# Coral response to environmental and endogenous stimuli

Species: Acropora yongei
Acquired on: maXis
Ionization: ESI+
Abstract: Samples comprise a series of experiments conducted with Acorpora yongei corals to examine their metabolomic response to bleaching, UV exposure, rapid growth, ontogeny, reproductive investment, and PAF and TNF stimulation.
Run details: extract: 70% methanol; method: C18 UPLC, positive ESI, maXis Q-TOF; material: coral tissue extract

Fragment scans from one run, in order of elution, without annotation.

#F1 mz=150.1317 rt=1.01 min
above 15% of base peak: 120.079, 134.096, 135.103, 136.107
below 15%: 90.975, 93.068, 94.065, 106.069, 108.081, 116.930, 117.070, 118.061, 121.084, 122.016, 130.038, 135.932, 137.022

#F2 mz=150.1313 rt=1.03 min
above 15% of base peak: 120.078, 134.095, 135.103
below 15%: 57.967, 66.928, 93.064, 103.049, 104.045, 106.065, 107.069, 107.088, 108.079, 110.968, 116.930, 122.095, 134.945, 136.101, 148.110

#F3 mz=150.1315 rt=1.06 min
above 15% of base peak: 120.082, 134.096, 135.102
below 15%: 93.068, 94.065, 96.081, 106.060, 117.075, 119.075, 120.939, 121.088, 126.968, 132.080, 134.940, 136.105, 148.113

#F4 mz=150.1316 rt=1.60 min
above 15% of base peak: 120.080, 134.095, 135.104, 136.106, 150.128
below 15%: 94.067, 103.053, 105.054, 106.905, 107.068, 107.996, 119.068, 121.088, 134.936, 138.946, 148.110

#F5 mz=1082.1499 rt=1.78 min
above 15% of base peak: 144.080, 145.084, 161.107, 162.107, 348.180
below 15%: 143.072, 155.175, 162.058, 163.182, 394.295, 783.700, 799.788, 856.118, 922.016, 924.012, 999.764, 1039.878

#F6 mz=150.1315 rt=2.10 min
above 15% of base peak: 134.095, 135.103, 136.105
below 15%: 74.942, 104.905, 106.062, 116.929, 120.078, 122.023, 122.095, 135.126

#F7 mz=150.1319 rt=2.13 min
above 15% of base peak: 120.079, 134.094, 135.103
below 15%: 91.058, 105.058, 106.058, 107.072, 116.932, 117.072, 121.085, 133.085, 134.947, 136.104, 137.113

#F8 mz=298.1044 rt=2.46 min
above 15% of base peak: 136.061
below 15%: 105.069, 110.034, 119.036, 130.086, 134.031, 134.940, 135.031, 137.062, 139.106, 143.995, 149.127, 152.058, 152.947, 182.960, 194.910, 197.142, 200.918, 209.871, 219.894, 231.927, 259.920, 260.900

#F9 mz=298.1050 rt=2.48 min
above 15% of base peak: 136.062, 137.057, 152.056
below 15%: 117.955, 119.034, 127.060, 130.113, 135.028, 136.029, 137.063, 138.066, 161.916, 169.922, 173.919, 188.911, 204.950, 208.151, 208.898, 223.891, 229.992, 236.909, 237.081, 239.942, 247.965, 256.900, 260.890, 268.030, 271.908

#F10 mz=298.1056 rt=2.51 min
above 15% of base peak: 136.061, 137.064, 152.059
below 15%: 103.075, 119.033, 120.041, 153.041, 160.991, 167.034, 177.900, 193.026, 194.908, 199.095, 201.127, 204.919, 218.869, 218.892, 222.936, 223.177, 224.892, 227.887, 229.910, 230.913, 239.080, 252.217, 257.884, 278.916, 291.900

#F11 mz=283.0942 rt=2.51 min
above 15% of base peak: 136.059, 137.065, 148.991, 156.097, 173.935, 191.938, 218.972, 231.946, 234.959, 239.930, 242.254
below 15%: 137.097, 143.959, 167.935, 178.931, 192.945, 193.971, 211.984, 219.942, 223.004, 223.055, 224.108, 224.940, 227.887, 234.922, 247.896

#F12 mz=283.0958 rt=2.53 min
above 15% of base peak: 136.061, 137.062, 180.939, 215.905, 227.884, 228.930, 240.936
below 15%: 112.018, 123.114, 135.033, 148.125, 149.911, 161.094, 168.934, 182.936, 182.960, 193.003, 197.050, 205.015, 217.860, 222.930, 226.905, 243.230, 244.909, 245.895, 260.013, 266.907, 278.169

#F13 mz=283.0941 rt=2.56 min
above 15% of base peak: 136.061, 137.063
below 15%: 94.040, 111.077, 112.050, 119.030, 125.022, 137.979, 144.000, 153.127, 160.126, 160.988, 162.002, 163.943, 205.087, 213.924, 214.961, 223.084, 229.995, 234.934, 237.108, 239.040, 244.916, 245.895, 245.935, 254.145, 260.900, 261.025

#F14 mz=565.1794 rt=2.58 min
above 15% of base peak: 136.061, 329.037, 332.079, 382.845, 395.478
below 15%: 97.026, 119.032, 137.063, 145.048, 181.083, 183.030, 217.090, 238.938, 292.894, 333.082, 352.820, 363.034, 376.007, 384.927, 388.889, 410.661, 430.120, 460.295, 460.880, 461.073, 506.856, 508.838, 519.814

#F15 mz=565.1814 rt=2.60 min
above 15% of base peak: 136.062, 137.065, 185.069, 216.089, 332.074, 394.336
below 15%: 136.099, 158.963, 161.057, 171.073, 217.088, 282.916, 292.078, 295.119, 330.013, 334.078, 335.298, 335.867, 337.232, 352.925, 374.176, 412.887, 422.015, 432.840, 442.320, 451.495, 480.901, 488.952

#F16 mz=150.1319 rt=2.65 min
above 15% of base peak: 120.078, 134.095, 135.103, 150.129
below 15%: 93.058, 93.072, 94.067, 106.065, 108.089, 108.987, 116.935, 123.870, 132.084, 133.086, 136.108

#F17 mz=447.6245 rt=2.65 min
above 15% of base peak: 136.060, 137.064, 149.942, 152.052, 161.055, 212.102, 216.086, 264.095, 289.060, 321.014, 332.085, 346.004, 358.354, 361.114, 383.210, 390.876, 394.880, 423.868
below 15%: 102.059, 112.051, 186.058, 202.108, 238.067, 240.093, 247.078, 281.131, 308.288, 319.130

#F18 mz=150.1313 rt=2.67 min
above 15% of base peak: 120.079, 134.097, 135.103
below 15%: 95.070, 105.055, 106.071, 107.071, 108.075, 117.068, 119.016, 119.069, 120.935, 122.014, 122.091, 122.939, 134.946, 136.107, 148.118

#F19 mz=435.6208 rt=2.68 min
above 15% of base peak: 111.089, 112.049, 113.057, 127.033, 135.033, 136.064, 145.060, 152.056, 192.078, 201.127, 207.195, 232.097, 262.919, 284.911, 290.053, 298.142, 307.182, 311.062, 312.904, 315.069, 332.073, 336.873, 354.848, 366.181, 374.206, 379.081, 400.194, 413.201

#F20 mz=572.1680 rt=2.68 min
above 15% of base peak: 136.061, 152.056
below 15%: 112.088, 115.087, 140.117, 143.082, 153.064, 216.083, 232.130, 240.109, 240.133, 257.197, 298.104, 323.107, 324.163, 333.216, 346.012, 354.826, 409.202, 412.219, 423.438, 458.213, 462.222, 483.080, 514.984, 523.947, 541.516, 568.976

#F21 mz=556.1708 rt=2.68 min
above 15% of base peak: 136.061, 207.075
below 15%: 127.031, 127.048, 129.100, 137.063, 152.058, 158.045, 161.061, 165.056, 204.082, 225.083, 234.102, 263.087, 276.052, 296.108, 330.048, 332.860, 339.120, 341.153, 361.890, 372.203, 394.173, 457.881, 466.812, 508.882, 516.267, 524.808

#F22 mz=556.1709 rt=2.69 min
above 15% of base peak: 136.062, 137.065, 207.073
below 15%: 119.035, 127.048, 225.089, 234.096

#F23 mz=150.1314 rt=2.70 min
above 15% of base peak: 120.079, 134.095, 135.104, 150.128
below 15%: 104.055, 105.055, 106.069, 107.072, 108.075, 117.068, 118.070, 121.090, 133.086, 136.111, 137.113

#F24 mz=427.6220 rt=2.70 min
above 15% of base peak: 112.050, 129.106, 136.063, 137.062, 152.055, 216.088, 226.100, 231.104, 332.064, 338.069, 339.219, 355.107, 366.147, 385.161, 400.899
below 15%: 102.047, 117.075, 149.042, 189.084, 245.115, 314.074, 315.197, 338.142, 351.143, 368.855, 369.085, 370.832, 399.235

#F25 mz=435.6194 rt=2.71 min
above 15% of base peak: 112.048, 129.015, 129.100, 136.061, 143.151, 152.057, 160.075, 170.090, 192.075, 201.130, 227.079, 249.123, 254.126, 268.154, 290.155, 327.202, 327.926, 333.863, 336.925, 352.390, 362.204, 385.189, 387.857, 388.810, 391.322, 396.231, 404.109, 406.030

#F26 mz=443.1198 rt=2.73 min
above 15% of base peak: 105.946, 132.110, 135.030, 136.062, 137.064, 152.055, 154.057, 161.061, 190.122, 197.111, 259.151, 270.112, 272.736, 275.170, 277.161, 277.184, 280.057, 280.091, 315.009, 324.085, 327.195, 332.069, 351.695, 355.220, 362.955, 397.162, 434.186
below 15%: 109.051

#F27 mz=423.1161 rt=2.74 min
above 15% of base peak: 112.049, 113.051, 117.053, 119.034, 129.100, 133.056, 136.060, 139.028, 147.076, 161.097, 213.066, 216.088, 233.020, 237.075, 240.133, 241.118, 259.098, 262.065, 267.125, 294.033, 312.011, 314.201, 326.748, 330.841, 331.677, 332.082, 351.676, 397.210

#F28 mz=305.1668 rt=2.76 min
above 15% of base peak: 120.085, 137.061, 138.056, 139.078, 142.980, 147.080, 148.113, 149.010, 153.056, 157.108, 159.108, 178.939, 181.079, 189.070, 207.152, 209.033, 212.076, 229.153, 235.872, 235.942, 241.072, 256.062, 263.903, 282.912, 282.939, 292.890, 299.136, 303.187

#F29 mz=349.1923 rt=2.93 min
above 15% of base peak: 95.058, 112.086, 120.078, 122.069, 126.030, 128.008, 129.101, 132.086, 169.906, 170.054, 174.103, 182.081, 187.107, 195.063, 217.050, 220.893, 231.909, 232.926, 232.959, 237.918, 237.983, 240.130, 265.160, 271.003, 271.114, 289.969, 311.059, 326.874

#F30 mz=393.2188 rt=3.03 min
above 15% of base peak: 109.030, 109.062, 111.087, 120.048, 128.042, 129.100, 139.036, 149.020, 156.990, 178.048, 183.952, 184.108, 186.142, 189.006, 197.100, 198.912, 217.176, 219.063, 221.055, 227.148, 248.937, 268.137, 273.126, 274.922, 301.090, 341.039, 349.373, 368.182

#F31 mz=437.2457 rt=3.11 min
above 15% of base peak: 116.070, 122.023, 132.078, 136.078, 174.058, 183.145, 186.128, 190.081, 191.078, 193.141, 200.168, 201.042, 227.109, 253.137, 253.162, 254.139, 263.119, 281.080, 302.189, 315.175, 339.908, 357.891, 359.150, 381.895, 398.690, 403.841, 407.766, 424.204

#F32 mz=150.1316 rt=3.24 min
above 15% of base peak: 120.082, 134.095, 135.104
below 15%: 94.059, 94.081, 97.989, 100.950, 104.005, 105.061, 106.068, 107.076, 108.079, 116.934, 116.971, 117.073, 118.065, 119.072, 122.073, 122.098, 134.117, 135.070, 136.073, 136.107, 137.162, 138.958, 148.115, 150.128

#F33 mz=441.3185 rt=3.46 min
above 15% of base peak: 116.070, 185.164, 199.182, 213.161, 214.163, 229.155
below 15%: 117.073, 120.080, 139.073, 169.027, 177.130, 186.165, 187.151, 187.172, 223.075, 227.170, 243.128, 249.110, 255.107, 271.098, 276.939, 337.173, 344.115, 348.121, 349.355, 408.204, 439.180, 439.225

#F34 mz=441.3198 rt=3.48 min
above 15% of base peak: 116.070, 185.163, 213.159, 229.155
below 15%: 117.053, 118.074, 129.857, 186.164, 194.047, 199.181, 202.060, 214.163, 227.171, 230.156, 232.064, 237.068, 237.105, 249.899, 261.875, 264.144, 266.065, 294.142, 303.052, 309.936, 319.056, 339.219, 342.901, 439.218

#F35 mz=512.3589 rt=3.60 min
above 15% of base peak: 116.073, 120.078, 123.082, 141.125, 143.118, 144.126, 171.113, 172.121, 185.130, 193.116, 195.074, 200.137, 200.188, 211.150, 223.096, 229.163, 230.160, 239.167, 245.121, 256.090, 265.116, 284.196, 327.018, 350.919, 359.218, 362.117, 385.243, 387.676

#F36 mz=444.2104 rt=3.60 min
above 15% of base peak: 97.061, 104.102, 107.084, 109.072, 137.132, 149.130, 167.144, 174.034, 177.027, 179.051, 179.909, 183.109, 211.095, 214.982, 234.072, 244.084, 251.055, 257.183, 259.190, 260.194, 272.190, 290.334, 328.932, 331.837, 345.212, 349.370
below 15%: 111.079, 183.070

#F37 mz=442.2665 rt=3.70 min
above 15% of base peak: 104.104, 109.099, 129.103, 132.103, 147.112, 184.071, 184.142, 185.089, 257.175, 259.195, 329.954
below 15%: 103.053, 106.050, 123.078, 155.010, 165.128, 169.014, 173.016, 183.135, 203.071, 207.012, 209.110, 214.046, 252.947, 309.159, 311.048, 372.771, 416.777

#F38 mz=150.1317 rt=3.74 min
above 15% of base peak: 120.081, 134.095, 135.104
below 15%: 119.071, 121.081, 136.108

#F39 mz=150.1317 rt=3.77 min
above 15% of base peak: 120.081, 134.096, 135.103, 136.107
below 15%: 90.985, 91.051, 94.066, 95.073, 106.065, 107.070, 108.079, 116.056, 116.928, 119.074, 120.102, 132.080

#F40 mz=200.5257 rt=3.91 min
above 15% of base peak: 98.976, 101.945, 105.071, 106.981, 119.086, 120.068, 128.954, 129.979, 130.961, 133.992, 134.105, 138.949, 140.960, 141.092, 141.937, 141.970, 154.943, 157.962, 158.969, 172.981, 174.989, 175.980, 176.980, 180.949, 183.035, 185.090, 191.048, 194.913

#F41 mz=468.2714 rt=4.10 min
above 15% of base peak: 104.106, 105.105, 112.046, 129.071, 132.103, 135.077, 137.064, 198.099, 215.025, 237.105, 241.158, 251.121, 266.104, 272.929, 273.087, 282.878, 283.197, 290.904, 309.103, 322.399, 328.145, 352.139, 365.959, 367.095, 368.136, 420.205, 430.895, 460.828

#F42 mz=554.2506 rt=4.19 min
above 15% of base peak: 137.058, 249.187, 277.180, 351.216
below 15%: 106.049, 113.066, 120.083, 138.065, 141.051, 163.115, 168.002, 173.017, 191.108, 193.122, 203.175, 213.156, 242.046, 250.185, 251.125, 278.185, 352.214, 364.214, 369.224, 403.251, 539.287

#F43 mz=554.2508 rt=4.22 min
above 15% of base peak: 104.102, 111.041, 120.078, 125.098, 135.119, 137.055, 137.133, 179.067, 188.925, 189.086, 203.182, 231.169, 249.185, 251.203, 260.062, 277.178, 278.181, 295.192, 338.940, 351.216, 552.244
below 15%: 189.130, 209.111, 221.186, 268.144, 295.895, 308.142, 328.095

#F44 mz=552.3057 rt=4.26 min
above 15% of base peak: 184.073, 185.079
below 15%: 124.998, 136.076, 152.048, 173.096, 181.089, 190.106, 219.063, 231.104, 231.167, 235.170, 241.162, 255.162, 258.114, 280.094, 283.143, 295.146, 305.882, 307.147, 310.964, 337.096, 381.845, 385.103, 394.984, 433.084, 452.235, 488.815

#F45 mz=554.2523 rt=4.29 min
above 15% of base peak: 106.050, 111.045, 137.059, 137.134, 139.113, 167.105, 173.018, 183.070, 184.073, 195.104, 222.190, 249.186, 255.114, 257.162, 258.120, 259.170, 263.132, 277.178, 278.182, 288.923, 349.239, 351.213, 352.223, 353.204, 382.175, 426.950, 439.376, 448.893

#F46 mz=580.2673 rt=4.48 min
above 15% of base peak: 206.128, 257.193, 285.186, 303.196, 304.201, 377.231, 378.228, 390.232, 394.114, 395.233, 396.251, 458.934
below 15%: 111.043, 137.099, 161.142, 171.114, 178.112, 211.148, 217.079, 265.086, 267.118, 286.187, 337.089, 364.861, 375.031, 381.180, 391.232, 410.927

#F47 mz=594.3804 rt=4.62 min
above 15% of base peak: 104.106, 558.334, 576.352, 577.357, 578.360
below 15%: 101.058, 105.097, 123.043, 144.093, 194.094, 249.107, 276.121, 288.117, 310.949, 333.157, 351.176, 383.210, 406.810, 415.052, 416.659, 437.206, 439.180, 467.930, 470.357, 487.951, 495.237, 559.337, 575.268

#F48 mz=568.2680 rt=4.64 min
above 15% of base peak: 137.059, 249.183, 277.179, 278.186, 351.217, 352.217
below 15%: 161.095, 163.111, 203.182, 221.189, 231.174, 241.158, 295.186, 296.199, 353.219, 365.222, 383.240, 384.246

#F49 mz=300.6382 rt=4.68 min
above 15% of base peak: 109.107, 113.987, 123.080, 133.097, 146.063, 181.096, 193.067, 200.084, 206.091, 212.108, 222.134, 224.811, 226.121, 230.127, 242.164, 243.112, 243.752, 244.132, 252.081, 253.132

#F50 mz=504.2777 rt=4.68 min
above 15% of base peak: 99.042, 109.068, 152.109, 162.027, 183.062, 193.086, 199.128, 199.148, 217.079, 239.126, 247.010, 253.147, 310.153, 323.150, 335.224, 337.249, 345.079, 345.153, 355.797, 360.108, 385.102, 403.197, 415.202, 432.740, 434.841, 440.240, 486.248, 492.221

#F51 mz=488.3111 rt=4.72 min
above 15% of base peak: 123.080, 138.042, 149.094, 165.104, 184.987, 197.094, 215.825, 215.931, 240.111, 252.093, 255.171, 265.115, 277.929, 293.166, 298.196, 309.050, 318.214, 319.995, 332.043, 350.430, 357.838, 365.160, 373.051, 412.279, 413.260, 430.874, 470.305, 471.299
